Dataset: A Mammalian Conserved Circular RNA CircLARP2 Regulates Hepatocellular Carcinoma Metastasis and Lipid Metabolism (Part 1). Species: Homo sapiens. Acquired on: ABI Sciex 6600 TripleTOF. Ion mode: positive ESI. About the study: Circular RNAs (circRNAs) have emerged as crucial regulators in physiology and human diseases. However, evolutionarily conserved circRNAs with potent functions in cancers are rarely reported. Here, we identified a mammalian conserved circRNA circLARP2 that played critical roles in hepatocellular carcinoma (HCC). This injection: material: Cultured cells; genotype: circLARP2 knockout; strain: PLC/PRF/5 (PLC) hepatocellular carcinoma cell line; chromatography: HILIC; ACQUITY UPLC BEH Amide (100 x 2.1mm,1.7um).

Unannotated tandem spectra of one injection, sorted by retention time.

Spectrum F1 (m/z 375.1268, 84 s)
strong (>30%): 357.3727 357.1230 357.0885 327.3489 313.3233 312.3142 274.2628 243.0813 88.0789 43.0176

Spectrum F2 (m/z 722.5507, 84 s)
strong (>30%): 359.2533 184.0725

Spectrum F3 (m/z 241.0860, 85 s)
strong (>30%): 241.0873 223.0826 212.0750 195.0745 178.0841 165.0638 152.0626 150.0609 123.0628 121.0987 120.0587 120.0494 91.0537 69.0661 57.0708 41.0363

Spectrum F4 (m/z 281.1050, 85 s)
strong (>30%): 248.9817 123.0846 123.0737 116.0539
medium (5-30%): 281.1049 150.0248 139.0937 122.0686 122.0593 116.0434 88.0182 81.0317 72.0773

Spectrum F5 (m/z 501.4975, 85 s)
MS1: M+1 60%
strong (>30%): 256.2627 147.0772

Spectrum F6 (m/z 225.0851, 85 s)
strong (>30%): 209.0387 138.0234 135.1103 123.0705 79.0466 57.0697

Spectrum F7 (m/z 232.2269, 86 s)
strong (>30%): 161.0819
medium (5-30%): 160.0705 146.0547 133.0925
weak (<5%): 174.0880 132.0796 119.0400 118.0775 116.0645 106.0677 105.0585 91.0497 88.0828 88.0683 79.0491 72.0415 70.0646 57.0654

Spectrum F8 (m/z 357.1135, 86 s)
strong (>30%): 263.0168
medium (5-30%): 357.1176 273.1003 262.0196 261.0128 243.0900 199.0572 198.0553 197.0499 183.0729 182.0704 182.0248 181.0573 169.0614 154.9982 154.9859 142.0777 109.0260

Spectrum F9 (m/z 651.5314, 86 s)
strong (>30%): 651.5405 184.0743

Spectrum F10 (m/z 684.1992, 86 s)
strong (>30%): 429.0763 429.0589 355.0784 341.0377 341.0117 221.0868 147.0635
medium (5-30%): 474.9754

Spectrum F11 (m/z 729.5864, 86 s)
strong (>30%): 339.2882 184.0724

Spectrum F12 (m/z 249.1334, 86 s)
strong (>30%): 249.1347 219.1230 174.1029 162.0590 148.0861 119.0814 100.0737 93.0734 88.0248 88.0208 59.9860
